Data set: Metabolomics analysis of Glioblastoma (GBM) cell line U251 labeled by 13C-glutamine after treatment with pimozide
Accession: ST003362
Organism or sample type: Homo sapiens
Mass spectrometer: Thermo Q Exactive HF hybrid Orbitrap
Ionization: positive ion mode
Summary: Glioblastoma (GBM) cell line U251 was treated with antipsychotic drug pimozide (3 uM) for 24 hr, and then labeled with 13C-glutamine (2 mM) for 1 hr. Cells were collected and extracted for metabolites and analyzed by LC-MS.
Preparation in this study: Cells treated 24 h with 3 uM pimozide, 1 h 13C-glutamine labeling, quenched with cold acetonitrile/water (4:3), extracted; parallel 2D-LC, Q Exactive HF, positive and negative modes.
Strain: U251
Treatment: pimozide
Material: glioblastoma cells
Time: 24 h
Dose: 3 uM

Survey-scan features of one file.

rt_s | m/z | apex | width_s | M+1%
561 | 258.108 | 3.7e5 | 3 | -
561 | 313.162 | 2.1e5 | 103 | -
561 | 375.141 | 1.7e5 | 56 | -
562 | 299.089 | 4.4e5 | 81 | -
562 | 373.125 | 3.2e5 | 57 | -
562 | 181.028 | 2.0e5 | 42 | -
562 | 419.165 | 1.7e5 | 9 | -
562 | 247.128 | 3.9e5 | 3 | 8
562 | 419.188 | 2.3e5 | 2 | -
563 | 435.162 | 2.5e5 | 9 | 26
563 | 278.159 | 2.4e5 | 47 | -
563 | 210.110 | 1.7e5 | 71 | -
563 | 149.059 | 5.4e5 | 3 | 7
564 | 210.050 | 7.5e5 | 3 | 9
564 | 204.042 | 5.3e5 | 3 | -
564 | 415.166 | 2.4e5 | 5 | -
564 | 131.049 | 9.6e5 | 3 | -
564 | 264.054 | 4.9e5 | 4 | -
564 | 419.193 | 3.5e5 | 4 | 15
564 | 534.191 | 2.1e5 | 2 | -
564 | 283.115 | 4.0e5 | 82 | 22
564 | 357.151 | 3.8e5 | 12 | -
564 | 118.065 | 2.6e5 | 2 | -
564 | 431.189 | 2.2e5 | 6 | -
564 | 509.005 | 2.0e5 | 53 | -
564 | 414.210 | 2.0e5 | 3 | -
564 | 447.161 | 1.8e5 | 8 | -
564 | 369.151 | 1.7e5 | 5 | -
564 | 426.211 | 1.6e5 | 3 | -
564 | 168.092 | 6.9e5 | 3 | -
564 | 107.049 | 5.6e5 | 3 | -
564 | 91.054 | 3.3e5 | 3 | -
564 | 219.017 | 1.8e5 | 28 | -
564 | 228.099 | 2.8e5 | 6 | -
564 | 200.023 | 8.7e5 | 55 | -
564 | 158.996 | 5.9e5 | 46 | -
565 | 361.125 | 4.6e5 | 80 | -
566 | 419.189 | 1.6e5 | 19 | -
567 | 369.187 | 1.6e5 | 41 | -
569 | 157.141 | 2.2e5 | 23 | -
570 | 140.002 | 1.3e6 | 41 | -
571 | 102.115 | 1.7e5 | 37 | -
572 | 218.033 | 3.3e5 | 51 | -
573 | 116.986 | 4.0e5 | 52 | -
573 | 320.096 | 2.9e5 | 3 | -
573 | 158.012 | 5.7e5 | 51 | -
573 | 177.007 | 5.5e5 | 63 | -
574 | 168.123 | 8.1e5 | 22 | 6
576 | 189.052 | 2.4e5 | 14 | -
576 | 218.138 | 2.0e5 | 32 | -
576 | 140.101 | 1.8e5 | 12 | -
576 | 112.112 | 2.4e5 | 41 | -
577 | 204.227 | 6.8e5 | 99 | -
577 | 287.089 | 6.1e5 | 82 | -
578 | 148.042 | 1.9e5 | 3 | -
579 | 206.084 | 3.2e5 | 3 | -
579 | 160.075 | 1.9e5 | 5 | -
579 | 271.074 | 1.2e6 | 6 | 12
580 | 100.076 | 4.7e5 | 6 | -
582 | 137.096 | 3.4e5 | 25 | -
582 | 130.134 | 4.5e5 | 6 | 7
584 | 235.185 | 3.9e5 | 4 | -
587 | 157.974 | 1.0e6 | 9 | 5
587 | 175.985 | 5.6e5 | 9 | -
588 | 199.001 | 1.2e6 | 9 | 7
589 | 177.980 | 2.2e5 | 9 | -
589 | 326.145 | 1.7e5 | 3 | -
589 | 159.970 | 4.1e5 | 9 | -
590 | 240.102 | 1.9e5 | 4 | -
595 | 208.133 | 2.5e5 | 19 | -
596 | 280.129 | 1.8e5 | 3 | -
596 | 279.091 | 1.8e5 | 4 | -
599 | 234.181 | 1.1e6 | 5 | -
601 | 211.094 | 2.2e5 | 39 | -
601 | 253.104 | 1.7e5 | 82 | -
602 | 199.127 | 2.8e5 | 5 | 32
603 | 138.091 | 1.2e6 | 94 | -
603 | 173.128 | 8.8e5 | 7 | 7
603 | 298.187 | 8.8e5 | 4 | 16
603 | 419.189 | 1.9e5 | 19 | -
603 | 61.048 | 1.8e5 | 215 | -
604 | 403.194 | 3.9e5 | 87 | -
604 | 336.250 | 1.7e5 | 57 | -
604 | 351.184 | 5.7e5 | 9 | -
604 | 343.172 | 2.1e5 | 85 | -
604 | 365.227 | 2.1e5 | 21 | -
605 | 248.149 | 1.6e5 | 77 | -
605 | 306.190 | 2.4e5 | 14 | -
605 | 239.175 | 2.0e5 | 3 | -
605 | 172.133 | 2.7e5 | 114 | -
605 | 336.201 | 3.9e5 | 5 | -
605 | 548.268 | 2.0e5 | 5 | -
605 | 122.096 | 3.2e5 | 37 | -
605 | 90.055 | 2.8e5 | 3 | -
605 | 177.112 | 1.9e5 | 16 | -
605 | 439.264 | 1.8e5 | 6 | -
605 | 121.101 | 1.8e5 | 1 | -
605 | 499.162 | 1.6e5 | 2 | -
605 | 464.217 | 1.6e5 | 2 | -
605 | 483.191 | 5.1e5 | 3 | -
605 | 477.180 | 3.8e5 | 3 | 14
605 | 133.086 | 2.5e5 | 17 | -
605 | 334.185 | 2.3e5 | 5 | -
605 | 264.082 | 2.2e5 | 6 | -
605 | 426.233 | 2.0e5 | 1 | -
606 | 76.993 | 2.1e5 | 2 | -
606 | 392.227 | 1.8e5 | 3 | -
606 | 398.237 | 1.7e5 | 3 | -
606 | 115.075 | 3.0e5 | 10 | -
606 | 431.188 | 2.0e5 | 2 | -
606 | 244.104 | 9.2e5 | 4 | -
606 | 437.902 | 3.6e5 | 3 | 88
606 | 124.076 | 1.9e5 | 123 | -
606 | 463.215 | 1.0e6 | 3 | -
606 | 184.096 | 7.5e5 | 3 | -
606 | 483.991 | 3.2e5 | 62 | -
606 | 290.159 | 2.9e5 | 6 | -
606 | 113.060 | 2.6e5 | 5 | -
606 | 227.127 | 2.2e5 | 9 | -
606 | 354.211 | 2.0e5 | 4 | -
606 | 260.149 | 2.0e5 | 11 | -
606 | 393.224 | 1.8e5 | 2 | -
606 | 414.232 | 1.8e5 | 1 | -
606 | 419.192 | 3.4e5 | 5 | -
606 | 415.194 | 3.3e5 | 9 | -
606 | 352.196 | 2.9e5 | 5 | -
606 | 340.196 | 2.9e5 | 4 | -
606 | 324.201 | 2.4e5 | 5 | -
606 | 477.230 | 2.4e5 | 6 | -
606 | 380.227 | 2.3e5 | 5 | -
606 | 292.175 | 2.2e5 | 8 | -
606 | 410.237 | 2.1e5 | 4 | -
606 | 109.101 | 2.0e5 | 82 | -
606 | 564.260 | 1.9e5 | 5 | -
606 | 396.222 | 1.6e5 | 2 | -
606 | 233.078 | 3.8e5 | 18 | -
606 | 322.185 | 2.4e5 | 7 | -
606 | 280.175 | 1.9e5 | 3 | -
606 | 489.230 | 1.8e5 | 4 | -
607 | 502.225 | 1.9e5 | 5 | -
607 | 197.127 | 1.7e5 | 14 | -
607 | 371.167 | 1.7e5 | 5 | -
607 | 359.167 | 2.9e5 | 88 | -
607 | 459.223 | 2.4e5 | 31 | 20
607 | 103.123 | 1.9e5 | 5 | -
607 | 341.156 | 3.4e5 | 113 | -
607 | 401.179 | 1.8e5 | 4 | -
608 | 345.151 | 6.5e5 | 92 | 19
608 | 385.183 | 3.4e5 | 115 | 24
608 | 490.226 | 2.6e5 | 6 | -
608 | 443.224 | 1.9e5 | 31 | -
608 | 399.198 | 1.7e5 | 26 | -
608 | 231.084 | 3.4e5 | 23 | -
608 | 86.096 | 1.8e5 | 4 | -
609 | 373.125 | 2.8e5 | 31 | -
611 | 130.065 | 3.4e5 | 3 | -
612 | 329.156 | 6.9e5 | 117 | 18
612 | 357.130 | 2.0e5 | 31 | -
612 | 146.154 | 2.4e5 | 28 | -
612 | 218.108 | 2.3e5 | 18 | -
613 | 148.112 | 5.4e5 | 15 | -
616 | 192.138 | 4.3e5 | 31 | 17
617 | 173.128 | 5.8e5 | 5 | -
621 | 157.083 | 9.1e5 | 11 | -
623 | 197.078 | 2.2e5 | 30 | -
623 | 271.115 | 7.5e5 | 30 | -
623 | 285.130 | 3.9e5 | 31 | -
623 | 345.130 | 3.7e5 | 31 | -
623 | 269.136 | 2.9e5 | 32 | -
623 | 313.162 | 2.1e5 | 32 | -
623 | 297.130 | 1.9e5 | 32 | -
623 | 419.189 | 1.7e5 | 22 | -
624 | 267.120 | 2.6e5 | 31 | -
624 | 311.146 | 2.6e5 | 31 | -
624 | 211.094 | 2.3e5 | 31 | -
624 | 327.141 | 2.5e5 | 31 | -
624 | 301.104 | 2.2e5 | 30 | -
624 | 209.078 | 1.6e5 | 30 | -
625 | 287.089 | 6.0e5 | 30 | -
628 | 176.074 | 2.4e5 | 5 | -
630 | 175.086 | 5.4e5 | 3 | 13
632 | 143.118 | 2.4e5 | 12 | -
634 | 367.171 | 2.9e5 | 2 | 17
634 | 164.091 | 1.7e5 | 33 | -
634 | 302.195 | 1.6e5 | 5 | -
635 | 184.169 | 2.7e5 | 22 | -
638 | 179.040 | 3.1e5 | 38 | -
638 | 204.053 | 2.5e5 | 33 | -
638 | 183.061 | 2.8e5 | 39 | -
638 | 225.072 | 1.7e5 | 41 | -
639 | 160.045 | 3.9e5 | 38 | -
639 | 144.032 | 4.8e5 | 32 | -
639 | 143.035 | 3.8e5 | 34 | 12
639 | 143.019 | 6.8e5 | 25 | 12
639 | 101.008 | 6.1e5 | 34 | -
639 | 185.047 | 5.6e5 | 30 | 8
639 | 203.040 | 3.5e5 | 27 | -
639 | 126.022 | 3.2e5 | 29 | -
639 | 82.537 | 2.8e5 | 7 | -
639 | 125.024 | 2.6e5 | 24 | -
